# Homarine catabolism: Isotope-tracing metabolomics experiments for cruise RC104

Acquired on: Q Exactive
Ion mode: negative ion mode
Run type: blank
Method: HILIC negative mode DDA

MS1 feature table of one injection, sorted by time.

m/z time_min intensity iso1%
212.1229 22.93 1.5e4 -
61.0257 22.95 2.2e4 -
157.0105 22.95 2.1e4 -
142.0611 22.95 1.7e4 -
131.0434 22.95 1.5e4 -
271.9005 22.95 1.5e4 -
152.0819 22.98 2.0e4 -
134.9847 22.98 1.9e4 -
318.8863 22.98 1.5e4 -
153.0408 23.00 1.8e4 -
246.0993 23.00 1.5e4 -
132.0385 23.00 1.2e4 -
232.9237 23.00 1.2e4 -
133.0315 23.02 2.4e4 -
206.0679 23.02 1.7e4 -
264.9428 23.04 2.7e4 -
168.9602 23.04 2.7e4 -
262.4135 23.04 1.7e4 -
61.0365 23.05 2.5e4 -
107.0602 23.05 2.4e4 -
250.9627 23.05 2.3e4 -
212.0166 23.07 3.2e4 -
230.9543 23.07 1.4e4 -
84.0208 23.07 1.4e4 -
61.9980 23.09 3.8e4 -
126.0661 23.09 2.3e4 -
230.0679 23.09 2.2e4 -
215.0822 23.09 2.0e4 -
155.0353 23.09 1.3e4 -
211.2793 23.12 4.4e4 -
222.9294 23.12 4.0e4 -
348.8800 23.12 1.4e4 -
250.9219 23.14 2.2e4 -
136.9783 23.16 2.0e4 -
196.0622 23.16 1.5e4 -
123.7240 23.16 1.4e4 -
192.9717 23.19 7.6e4 -
114.9851 23.19 2.2e4 -
61.0042 23.19 2.1e4 -
223.0830 23.19 2.0e4 -
186.0665 23.19 1.5e4 -
215.0569 23.19 1.5e4 -
112.0221 23.19 1.4e4 -
132.0385 23.20 2.1e4 -
163.0251 23.20 1.5e4 -
192.9628 23.20 1.4e4 -
98.9655 23.22 7.4e4 -
248.9651 23.22 2.4e4 -
246.0993 23.22 1.7e4 -
263.9116 23.26 2.9e4 -
227.0573 23.26 2.1e4 -
76.9968 23.26 1.8e4 -
119.0476 23.26 1.3e4 -
150.0492 23.26 1.3e4 -
61.0361 23.28 5.9e4 -
271.9008 23.28 2.2e4 -
195.9468 23.28 2.0e4 -
191.9749 23.30 7.1e4 -
190.9179 23.30 3.6e4 -
270.0655 23.30 2.6e4 -
122.0542 23.30 1.6e4 -
208.9493 23.34 4.0e4 -
61.9980 23.34 2.7e4 -
92.9661 23.34 1.8e4 -
225.0889 23.34 1.4e4 -
93.0184 23.37 1.9e4 -
110.0711 23.37 1.6e4 -
116.9583 23.37 1.6e4 -
212.1316 23.39 3.3e4 -
119.0350 23.43 5.0e4 -
164.9385 23.43 4.9e4 -
240.0888 23.43 3.7e4 -
80.0122 23.43 3.5e4 -
195.0880 23.43 2.8e4 -
131.9968 23.43 2.5e4 -
255.0997 23.43 2.2e4 -
130.0498 23.43 1.7e4 -
97.0111 23.43 1.5e4 -
149.9617 23.45 7.1e4 -
61.0359 23.45 4.5e4 -
158.9553 23.45 2.6e4 -
201.0412 23.45 2.3e4 -
77.0132 23.45 1.8e4 -
151.0376 23.45 1.7e4 -
179.0930 23.45 1.6e4 -
107.0112 23.45 1.6e4 -
163.0697 23.47 3.1e4 -
61.9879 23.47 2.1e4 -
196.0621 23.47 2.0e4 -
242.1043 23.47 1.8e4 -
76.9967 23.49 2.9e4 -
193.0358 23.49 2.4e4 -
135.9815 23.51 3.9e4 -
132.0304 23.51 3.2e4 -
64.0054 23.51 3.1e4 -
202.0616 23.51 2.3e4 -
61.0260 23.51 2.2e4 -
122.0541 23.51 1.9e4 -
262.0945 23.51 1.9e4 -
162.0412 23.53 2.7e4 -
157.0109 23.53 2.7e4 -
149.0710 23.53 2.2e4 -
94.0115 23.53 1.7e4 -
212.0182 23.55 3.0e4 -
169.0245 23.55 2.6e4 -
200.0934 23.55 2.6e4 -
148.0618 23.55 2.5e4 -
142.0135 23.55 2.1e4 -
237.0626 23.55 1.7e4 -
227.0681 23.55 1.7e4 -
137.0709 23.57 2.6e4 -
123.0664 23.57 2.5e4 -
116.0191 23.57 2.1e4 -
190.0808 23.57 1.8e4 -
150.9584 23.59 6.7e4 -
124.9981 23.59 2.1e4 -
198.0778 23.61 4.7e4 -
93.0188 23.61 3.3e4 -
212.0173 23.61 3.2e4 -
230.1043 23.61 2.8e4 -
234.0992 23.63 3.8e4 -
242.0681 23.63 2.7e4 -
256.0838 23.63 2.5e4 -
225.0889 23.63 2.1e4 -
155.0353 23.64 3.4e4 -
114.0548 23.64 3.1e4 -
175.0253 23.64 2.4e4 -
141.9652 23.64 2.3e4 -
186.0777 23.66 7.8e4 -
197.0674 23.66 3.2e4 -
241.0839 23.66 2.6e4 -
161.0540 23.66 2.5e4 -
243.0997 23.66 2.2e4 -
143.0815 23.66 1.9e4 -
151.0332 23.68 3.4e4 -
283.6312 23.68 2.1e4 -
255.0998 23.68 1.8e4 -
61.0361 23.70 6.0e4 -
128.0090 23.70 2.6e4 -
131.0433 23.72 2.6e4 -
183.0668 23.72 2.4e4 -
163.0251 23.74 2.9e4 -
143.0703 23.76 2.2e4 -
141.9836 23.76 1.9e4 -
120.9711 23.78 6.7e4 -
129.0909 23.78 3.7e4 -
138.9133 23.78 2.6e4 -
239.0783 23.78 2.2e4 -
260.0790 23.78 1.9e4 -
200.0934 23.80 2.9e4 -
117.0292 23.82 3.8e4 -
134.0236 23.82 1.8e4 -
111.9878 23.83 5.2e4 -
212.8743 23.83 4.2e4 -
211.2789 23.83 4.0e4 -
121.0589 23.83 3.6e4 -
194.0676 23.83 3.5e4 -
185.0825 23.83 3.3e4 -
125.0457 23.83 3.2e4 -
67.0006 23.83 3.1e4 -
234.0629 23.83 2.9e4 -
250.0945 23.83 2.6e4 -
64.0179 23.83 2.1e4 -
133.0589 23.85 6.2e4 -
167.0646 23.85 4.7e4 -
210.0514 23.85 4.0e4 -
225.0624 23.85 3.6e4 -
192.0519 23.85 3.6e4 -
129.0658 23.85 2.8e4 -
141.0488 23.85 2.7e4 -
181.0360 23.85 2.7e4 -
173.0559 23.85 2.6e4 -
124.0585 23.85 2.5e4 -
134.9600 23.87 4.8e4 -
211.0620 23.87 2.8e4 -
220.0721 23.87 2.7e4 -
150.0492 23.87 2.5e4 -
118.0286 23.87 2.4e4 -
131.0445 23.89 4.1e4 -
222.0626 23.89 3.3e4 -
190.0807 23.89 2.5e4 -
89.9796 23.91 7.7e4 -
184.0066 23.91 5.0e4 -
248.9220 23.91 3.3e4 -
198.9554 23.91 2.9e4 -
106.0159 23.92 7.3e4 -
117.0292 23.92 6.6e4 -
131.9903 23.92 4.9e4 -
103.0289 23.92 4.8e4 -
169.0511 23.92 4.1e4 -
151.0696 23.92 4.0e4 -
102.9874 23.92 4.0e4 -
99.9878 23.92 4.0e4 -
211.9118 23.92 3.4e4 -
124.0222 23.92 2.7e4 -
90.0183 23.95 7.2e4 -
197.0674 23.95 5.1e4 -
184.0621 23.95 5.1e4 -
162.0776 23.95 5.0e4 -
162.0412 23.95 4.6e4 -
